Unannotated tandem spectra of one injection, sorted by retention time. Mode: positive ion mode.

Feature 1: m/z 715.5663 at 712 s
{"peaks": [[95.0870,7],[97.0638,6],[341.2649,5],[410.2731,6],[422.3348,5],[423.3584,6],[459.3240,60],[460.3256,36],[461.3350,13],[715.5590,100]]}

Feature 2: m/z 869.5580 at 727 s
{"peaks": [[221.1205,3],[591.2603,100],[592.2632,37],[593.2639,21],[594.2780,5],[704.6154,3],[869.5565,79]]}

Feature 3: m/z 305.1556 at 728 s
{"peaks": [[149.1391,5],[150.0397,5],[151.1095,5],[212.2292,5],[214.8935,6],[234.1665,5],[303.1297,6],[305.1578,100]]}

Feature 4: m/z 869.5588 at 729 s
{"peaks": [[171.1549,2],[190.9009,2],[533.2457,3],[591.2609,72],[592.2604,33],[593.2668,13],[594.2764,3],[869.5546,100]]}

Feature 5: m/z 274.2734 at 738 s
{"peaks": [[102.0940,7],[106.0904,8],[125.0807,7],[131.0886,8],[148.0876,13],[173.0904,7],[175.0658,7],[230.1360,10],[256.2668,8],[274.2719,100]]}

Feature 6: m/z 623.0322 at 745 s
{"peaks": [[393.9724,17],[413.9749,13],[415.9724,14],[455.9878,22],[475.9932,21],[477.9889,39],[540.0052,100],[541.0095,14],[558.0146,30],[623.0303,96]]}

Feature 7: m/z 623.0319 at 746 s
{"peaks": [[331.9528,15],[393.9721,22],[415.9732,13],[455.9863,18],[475.9955,21],[477.9882,39],[540.0053,100],[541.0081,12],[558.0171,31],[623.0315,100]]}

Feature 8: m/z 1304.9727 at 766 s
{"peaks": [[622.0317,22],[623.0425,17],[683.9509,13],[685.9362,8],[701.9608,100],[702.9717,20],[703.9634,50],[724.9813,12],[1073.2179,8],[1304.9811,27]]}

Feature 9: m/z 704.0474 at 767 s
{"peaks": [[248.8993,12],[250.9366,11],[488.7114,7],[491.8627,9],[619.2634,7],[622.0181,13],[626.3029,9],[644.0092,100],[645.0197,13],[660.0234,7]]}

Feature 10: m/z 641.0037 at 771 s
{"peaks": [[144.9931,21],[254.0962,17],[465.9933,20],[553.6827,17],[578.8669,18],[602.0163,100],[603.0300,23],[609.6932,17],[620.0039,20],[622.0435,22]]}

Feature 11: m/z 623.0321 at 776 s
{"peaks": [[331.9536,15],[393.9716,20],[413.9772,14],[415.9732,14],[455.9877,20],[475.9938,25],[477.9910,39],[540.0064,100],[558.0170,35],[623.0332,100]]}

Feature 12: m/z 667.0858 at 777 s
{"peaks": [[393.9739,3],[540.0063,10],[558.0148,5],[622.0284,100],[623.0311,12]]}

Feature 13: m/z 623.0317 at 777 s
{"peaks": [[331.9548,12],[393.9707,22],[413.9781,14],[415.9739,14],[455.9885,22],[475.9955,25],[477.9893,45],[540.0068,100],[558.0173,36],[623.0325,95]]}

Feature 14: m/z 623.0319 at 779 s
{"peaks": [[331.9536,15],[393.9720,22],[413.9775,15],[415.9721,14],[455.9868,19],[475.9929,24],[477.9888,41],[540.0057,100],[558.0170,31],[623.0310,86]]}

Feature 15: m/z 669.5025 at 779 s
{"peaks": [[413.9711,3],[540.0072,5],[602.0222,12],[622.0299,100],[623.0389,24],[624.0435,8],[650.0004,3]]}

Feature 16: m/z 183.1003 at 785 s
{"peaks": [[97.9696,44],[113.9640,36],[115.9779,9],[116.9701,6],[123.1154,8],[131.9745,100],[136.9546,6],[154.9648,7],[154.9947,6],[157.0023,5]]}

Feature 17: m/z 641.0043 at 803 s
{"peaks": [[289.1130,20],[448.9611,18],[602.0189,100],[603.0351,20],[622.0204,19]]}

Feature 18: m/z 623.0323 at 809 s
{"peaks": [[393.9703,25],[413.9768,17],[415.9741,16],[455.9879,22],[475.9937,24],[477.9896,43],[540.0059,100],[541.0085,14],[558.0169,31],[623.0317,88]]}

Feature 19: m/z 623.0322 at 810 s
{"peaks": [[393.9698,23],[413.9770,15],[415.9724,13],[455.9886,23],[475.9951,21],[477.9895,41],[540.0069,100],[541.0089,12],[558.0175,33],[623.0328,95]]}

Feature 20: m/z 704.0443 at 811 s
{"peaks": [[289.9511,9],[356.0699,9],[378.9462,6],[483.8074,7],[555.9079,8],[582.0309,8],[594.6573,7],[622.0380,13],[644.0148,100],[644.9911,8]]}

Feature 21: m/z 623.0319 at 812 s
{"peaks": [[393.9693,22],[413.9766,15],[415.9713,14],[455.9877,20],[475.9921,22],[477.9885,40],[540.0049,100],[541.0074,12],[558.0156,36],[623.0312,89]]}

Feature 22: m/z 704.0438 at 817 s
{"peaks": [[375.1685,8],[393.9537,6],[555.5024,5],[582.0015,6],[602.0353,22],[622.0176,7],[644.0132,100],[645.0228,17],[646.0119,6]]}

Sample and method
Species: Atta texana
Mass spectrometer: maXis
Study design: A laboratory Atta texana fungus garden fed maple leaves was deconstructed into maple leaves, four fungus garden layers (A to D, top to bottom) and three trash locations (top, middle, bottom). Extracts were profiled by LC-MS/MS to map how molecules change as plant material passes through the garden.
Setting: fungus garden layer C
Material: fungus garden
Extract: dichloromethane-methanol (2:1)
Method: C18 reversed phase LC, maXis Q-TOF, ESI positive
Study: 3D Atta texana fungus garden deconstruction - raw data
